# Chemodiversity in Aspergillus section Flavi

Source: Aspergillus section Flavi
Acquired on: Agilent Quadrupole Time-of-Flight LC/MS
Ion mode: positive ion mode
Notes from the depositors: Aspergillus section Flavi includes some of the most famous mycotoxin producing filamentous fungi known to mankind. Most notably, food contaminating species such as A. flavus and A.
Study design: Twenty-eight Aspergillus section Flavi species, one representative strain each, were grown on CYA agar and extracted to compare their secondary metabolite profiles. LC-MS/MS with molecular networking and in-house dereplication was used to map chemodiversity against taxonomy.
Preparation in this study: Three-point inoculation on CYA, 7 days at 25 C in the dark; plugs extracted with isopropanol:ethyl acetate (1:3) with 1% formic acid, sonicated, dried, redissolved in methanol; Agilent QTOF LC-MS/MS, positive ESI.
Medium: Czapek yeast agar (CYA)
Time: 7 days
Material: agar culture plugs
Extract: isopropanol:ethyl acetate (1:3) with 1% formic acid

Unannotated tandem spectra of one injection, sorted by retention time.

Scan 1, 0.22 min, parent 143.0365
{"data": [[143.034, 100], [102.013, 99], [60.986, 47], [96.961, 36], [98.969, 11], [69.033, 11], [71.012, 10], [55.934, 10], [56.942, 10], [102.996, 8], [97.028, 5], [101.933, 4], [102.135, 3], [94.963, 3]]}

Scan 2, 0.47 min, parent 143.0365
{"data": [[143.033, 100], [102.013, 99], [96.960, 36], [60.985, 30], [55.934, 13], [69.033, 8], [97.028, 7], [94.965, 7], [43.016, 4]]}

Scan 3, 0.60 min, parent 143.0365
{"data": [[102.013, 100], [143.033, 37], [60.985, 36], [96.961, 23], [55.935, 11], [69.033, 8], [102.052, 4], [57.942, 4]]}

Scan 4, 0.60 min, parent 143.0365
{"data": [[60.986, 100], [43.017, 15], [43.983, 14], [55.933, 11], [41.037, 8], [54.952, 7], [61.023, 4]]}

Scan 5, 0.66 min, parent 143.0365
{"data": [[102.013, 100], [143.033, 52], [60.986, 41], [96.960, 29], [55.933, 23], [97.028, 21], [103.010, 4]]}

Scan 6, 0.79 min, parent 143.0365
{"data": [[60.986, 100], [55.934, 25], [58.954, 8], [51.024, 8], [67.018, 6], [68.025, 6], [43.983, 4]]}

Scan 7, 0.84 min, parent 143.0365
{"data": [[102.013, 100], [143.034, 69], [60.986, 25], [96.960, 21], [55.934, 11], [69.033, 10], [97.028, 8]]}

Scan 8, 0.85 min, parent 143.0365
{"data": [[60.986, 100], [55.934, 38], [43.983, 30], [51.023, 23], [57.942, 10], [53.939, 6], [61.065, 4], [68.026, 3], [43.016, 3], [113.023, 3]]}

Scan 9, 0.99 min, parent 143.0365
{"data": [[60.986, 100], [55.934, 17], [67.017, 11], [59.013, 11]]}

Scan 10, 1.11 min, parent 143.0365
{"data": [[102.013, 100], [143.033, 91], [60.987, 36], [96.961, 20], [53.939, 10], [40.969, 10], [41.039, 6], [69.033, 5], [55.934, 5], [97.027, 5], [81.032, 4], [86.976, 3], [69.068, 3]]}

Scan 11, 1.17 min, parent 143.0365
{"data": [[60.986, 100], [55.934, 23], [43.983, 19], [41.038, 15], [67.016, 7], [52.031, 6], [59.007, 6], [45.032, 5], [113.021, 4]]}

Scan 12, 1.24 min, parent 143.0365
{"data": [[102.013, 100], [143.034, 81], [69.033, 42], [60.986, 32], [55.934, 27], [96.960, 22], [110.972, 7], [55.015, 3], [99.969, 3]]}

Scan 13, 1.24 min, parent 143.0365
{"data": [[60.986, 100], [55.935, 20], [41.037, 8], [56.942, 5], [43.017, 4]]}

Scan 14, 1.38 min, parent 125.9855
{"data": [[58.066, 100], [56.964, 85], [55.934, 79], [67.923, 51], [84.958, 47], [40.970, 41], [77.037, 36], [80.930, 15]]}

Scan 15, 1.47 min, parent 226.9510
{"data": [[46.987, 100], [156.041, 45], [205.471, 4], [47.024, 3]]}

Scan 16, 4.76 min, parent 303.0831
{"data": [[145.101, 100], [86.095, 74], [242.043, 63], [118.086, 42], [303.081, 35]]}

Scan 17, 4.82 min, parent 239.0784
{"data": [[239.079, 100], [232.104, 87], [221.128, 30], [232.162, 3]]}

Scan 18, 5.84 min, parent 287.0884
{"data": [[287.089, 100], [241.102, 27], [242.118, 24], [229.997, 15], [168.866, 4]]}

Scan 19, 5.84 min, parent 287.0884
{"data": [[109.048, 100], [135.054, 86], [47.067, 31], [109.094, 4]]}

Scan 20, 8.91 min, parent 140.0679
{"data": [[80.506, 100]]}

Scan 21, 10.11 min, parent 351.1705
{"data": [[134.097, 100], [120.080, 17], [162.091, 13]]}

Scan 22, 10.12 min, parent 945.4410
{"data": [[531.237, 100], [437.194, 20], [945.440, 14], [532.239, 6]]}

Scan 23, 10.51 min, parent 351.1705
{"data": [[134.097, 100], [120.081, 17], [162.091, 10]]}

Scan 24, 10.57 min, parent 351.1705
{"data": [[134.096, 100], [120.080, 22], [162.091, 13]]}

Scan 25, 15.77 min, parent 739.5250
{"data": [[739.526, 100], [59.060, 54], [698.251, 2]]}

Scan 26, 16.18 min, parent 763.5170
{"data": [[101.070, 100], [59.060, 34], [60.044, 11]]}

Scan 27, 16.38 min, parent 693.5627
{"data": [[693.563, 100], [101.070, 12], [98.096, 3], [689.410, 2], [689.077, 1]]}

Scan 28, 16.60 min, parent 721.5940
{"data": [[721.596, 100], [550.265, 14], [310.729, 1], [719.697, 1], [486.867, 1]]}

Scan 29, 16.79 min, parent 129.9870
{"data": [[85.997, 100], [72.042, 55], [57.069, 10]]}

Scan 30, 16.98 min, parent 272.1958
{"data": [[272.199, 100], [88.077, 26], [128.106, 13]]}

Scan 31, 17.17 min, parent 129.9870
{"data": [[85.996, 100], [59.061, 39], [42.033, 32], [86.056, 5]]}

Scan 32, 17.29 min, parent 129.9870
{"data": [[41.038, 100], [77.038, 71], [43.065, 9], [41.067, 5]]}

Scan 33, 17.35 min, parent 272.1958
{"data": [[272.198, 100], [88.075, 47], [128.106, 15], [184.982, 2]]}

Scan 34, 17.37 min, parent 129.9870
{"data": [[85.996, 100], [60.355, 16]]}

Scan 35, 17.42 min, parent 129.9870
{"data": [[85.999, 100], [88.059, 24], [61.044, 17]]}

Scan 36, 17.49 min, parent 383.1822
{"data": [[383.183, 100], [381.234, 18], [147.967, 5], [130.040, 3]]}

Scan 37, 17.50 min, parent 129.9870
{"data": [[59.059, 100], [74.096, 100], [60.043, 19], [59.100, 5], [74.131, 3]]}

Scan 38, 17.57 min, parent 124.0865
{"data": [[124.086, 100], [107.086, 11]]}

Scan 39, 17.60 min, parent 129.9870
{"data": [[59.060, 100], [59.089, 6], [59.098, 4]]}

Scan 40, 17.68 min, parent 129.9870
{"data": [[43.017, 100], [125.685, 9], [43.048, 4]]}

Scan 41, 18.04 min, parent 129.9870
{"data": [[85.997, 100], [74.096, 77], [61.060, 5]]}

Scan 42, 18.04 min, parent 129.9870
{"data": [[41.037, 100], [127.915, 28], [84.063, 28]]}

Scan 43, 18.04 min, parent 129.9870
{"data": [[44.049, 100], [42.032, 21], [105.377, 14]]}

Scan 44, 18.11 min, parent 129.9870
{"data": [[42.032, 100], [87.060, 9], [60.317, 5]]}

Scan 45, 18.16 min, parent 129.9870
{"data": [[60.062, 100], [103.053, 86], [85.996, 55]]}

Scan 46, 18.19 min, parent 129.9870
{"data": [[55.053, 100], [42.894, 11]]}

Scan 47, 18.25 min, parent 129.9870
{"data": [[74.096, 100], [61.042, 31], [85.996, 16]]}

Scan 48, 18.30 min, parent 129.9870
{"data": [[41.038, 100], [43.037, 83], [43.062, 4]]}

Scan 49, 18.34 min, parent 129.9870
{"data": [[57.068, 100], [43.369, 5]]}

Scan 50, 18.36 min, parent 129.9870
{"data": [[43.037, 100], [106.740, 21]]}

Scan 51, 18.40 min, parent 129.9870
{"data": [[57.070, 100], [60.044, 72], [92.076, 25], [60.057, 12]]}

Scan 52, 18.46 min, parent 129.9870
{"data": [[60.063, 100], [84.062, 89], [85.998, 64], [60.044, 44]]}

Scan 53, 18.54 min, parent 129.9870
{"data": [[42.033, 100], [60.044, 56], [60.059, 22], [85.781, 14], [57.231, 9]]}

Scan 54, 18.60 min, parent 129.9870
{"data": [[44.020, 100], [59.060, 86], [60.043, 63], [44.056, 4]]}

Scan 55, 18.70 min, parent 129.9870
{"data": [[59.060, 100], [71.048, 43], [43.018, 30], [59.088, 3]]}

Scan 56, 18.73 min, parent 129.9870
{"data": [[59.061, 100], [85.997, 70], [74.095, 51]]}

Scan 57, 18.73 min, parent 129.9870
{"data": [[42.034, 100], [77.037, 90], [42.062, 3]]}

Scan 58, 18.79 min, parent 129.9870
{"data": [[85.997, 100], [42.034, 95], [74.098, 42]]}

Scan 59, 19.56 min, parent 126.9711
{"data": [[55.934, 100], [71.929, 15], [63.931, 15], [53.939, 4], [57.934, 4]]}
